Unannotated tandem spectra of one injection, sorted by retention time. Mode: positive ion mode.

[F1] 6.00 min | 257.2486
130.0499 100
170.0732 11
121.9573 10
126.9574 10
176.9942 9
212.9433 9
103.0748 8
119.0854 8
138.0571 8
203.0368 8
212.0095 8
158.0212 8
165.9730 8
198.0503 8
107.0880 8
121.0582 8
213.1292 8
141.0087 8
153.9084 7
118.0845 7
122.9940 7
131.0481 7
135.1206 7
190.0142 7
191.9883 7
209.9853 7
92.9433 6
117.9613 6
124.9836 6
114.0553 6
124.0357 6
167.0743 6
188.1021 6
190.9780 6
150.9732 6
152.9745 6

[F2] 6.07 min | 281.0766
152.0322 100
170.0499 16
163.9799 13
136.9328 13
136.9002 10
168.0029 10
124.0734 10
181.9925 10
154.0838 9
175.9345 9
201.0476 9
216.0932 9
162.9929 9
247.0652 9
113.9788 9
153.0344 9
256.9531 9
155.0063 8
162.0317 8
107.0489 8
123.0561 8
166.9689 8
223.0710 8
248.0419 8
108.9738 7
134.9588 7
71.0363 7
132.0968 7
140.0068 7
167.0024 7
175.9978 7
191.9749 7
120.0731 7
176.9942 7
133.0267 6
134.0728 6

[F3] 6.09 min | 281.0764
152.0328 100
153.0362 16
163.9876 13
155.0831 12
170.0388 10
122.9966 9
207.0651 8
216.0962 8
166.0090 8
124.0845 8
119.9554 7
140.0070 7
149.9776 7
131.0608 7
141.0111 7
192.9876 7
130.0465 7
193.9838 7
162.1002 7
195.9840 7
149.0207 6
151.0026 6
170.9903 6
179.0780 6
133.0360 6
182.9995 6
136.0659 6
169.9876 6
225.0424 6
147.9647 6
159.9644 6
166.9819 6
214.8550 6
126.0155 5
139.9618 5
146.9779 5

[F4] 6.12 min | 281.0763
152.0319 100
153.0358 22
170.0386 16
191.9828 14
181.9888 13
130.0519 11
149.0288 10
132.0995 9
146.0157 9
122.9744 9
156.0656 9
163.9875 9
230.0327 9
140.0017 9
154.0837 9
184.9179 9
149.9726 8
167.9878 8
209.9884 8
121.0276 8
128.9850 8
165.9974 8
133.0336 8
151.0954 8
182.9886 8
144.0033 7
157.0962 7
129.9924 7
141.0087 7
174.1131 7
209.8396 7
99.0610 6
134.0566 6
154.0615 6
189.1568 6
111.9679 6

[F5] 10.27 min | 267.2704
136.0623 100
119.0330 16
137.0616 11
222.0731 10
147.1209 9
210.9126 9
182.8806 8
94.9580 8
168.9279 8
113.9658 7
138.9770 7
123.1088 6

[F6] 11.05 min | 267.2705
136.0619 100
137.0684 17
119.0346 14
139.0874 10
220.0975 9
194.9740 9
183.1285 9
205.8557 8
264.9096 8
138.9655 7
205.0971 7
118.9399 7
218.0568 6
115.0538 6
133.9690 6
174.9961 6
131.0902 5
213.1232 5

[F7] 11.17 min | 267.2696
136.0612 100
119.0403 21
137.0654 12
244.0689 9
109.0526 8
132.9702 8
147.9596 8
141.9669 8
144.0868 8
115.9539 7
193.0702 7
227.0340 7
114.9663 7
133.9736 7
149.0700 7
141.0652 6
113.9596 6
114.9492 6
120.0860 6
162.0188 6
159.1399 5
109.1045 5

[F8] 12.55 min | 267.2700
136.0615 100
137.0610 16
116.9371 12
227.0520 12
121.0843 10
145.1106 9
136.0099 8
119.0421 8
204.1607 8
94.0376 8
110.9722 7
123.1155 7
127.0738 7
155.0902 7
110.0708 7
138.1598 7
211.0024 6
203.9021 6
131.9731 6
172.9493 5

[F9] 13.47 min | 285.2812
152.0574 100
135.0313 31
136.0599 20
153.0640 18
163.0846 18
110.0710 14
111.0773 13
112.0479 10
109.0570 9
114.0576 9
129.1047 9
154.0543 9
214.0890 9
250.0358 9
119.0363 9
136.0289 9
195.0856 9
128.0435 8
97.0656 8
113.0591 8
145.1027 8
157.0192 8
181.1287 8
128.1101 8
137.0795 8
202.0744 8
239.0420 7
123.0960 7
146.9936 7
159.0700 7
166.0629 7
166.1552 7
167.0874 7
184.1156 7
185.0345 7
186.0779 7

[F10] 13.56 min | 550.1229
112.0512 100
152.0591 21
113.0563 13
97.0311 12
191.0472 10
328.0783 10
270.1461 9
110.0316 9
244.1351 8
113.0380 8
177.1137 8
227.0559 8
546.1913 8
114.0619 8
181.0592 8
402.0129 8
136.0708 8
386.1922 8
209.0611 8
210.0540 7
120.0834 7
215.1005 7
324.1443 7
110.0608 7
148.0351 7
458.2069 7
237.1237 6
137.0495 6
417.2079 6
437.1948 6
129.1074 6
300.1008 6
389.0711 6
461.1158 6
189.1299 6
240.9716 6

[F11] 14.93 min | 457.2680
245.1114 100
246.1139 33
185.1638 25
148.0625 13
181.1342 13
130.0903 11
227.1051 10
234.9992 9
374.1981 9
149.0462 9
243.1250 8
164.0567 8
199.1104 8
212.1056 8
213.0921 8
254.1454 8
286.1536 8
158.0406 8
181.1127 8
191.0912 8
326.1711 8
331.2171 8
247.1220 7
390.0212 7
405.1982 7
152.0682 7
185.0563 7
185.1307 7
186.1716 7
202.0831 7
231.1934 7
273.1331 7
102.0576 7
156.0809 7
164.9906 7
211.1454 7

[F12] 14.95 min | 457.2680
245.1138 100
246.1175 24
347.1580 15
213.1632 13
187.0981 12
227.1086 12
231.1632 11
166.0958 10
183.1183 9
246.1566 9
342.1130 9
175.1177 8
212.0419 8
244.1319 8
198.1095 8
294.1441 8
157.0910 7
201.1161 7
110.0691 7
252.0723 7
256.1156 7
297.1133 7
202.0831 7
249.1151 7
250.1177 7
281.1311 7
303.1551 7
148.0593 7
156.0761 7
267.1071 7
285.0982 7
120.0755 7
211.1101 7
326.0885 7
373.2712 7
194.1227 6

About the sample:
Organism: Pseudomonas aeruginosa
Instrument: maXis
Preparation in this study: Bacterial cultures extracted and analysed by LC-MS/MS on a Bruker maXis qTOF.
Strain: PAO1 phzF2 transposon mutant
Genotype: phzF2 transposon insertion mutant
Project: Paeruginosa PAO1 - PhzF2 metabolomics
MassIVE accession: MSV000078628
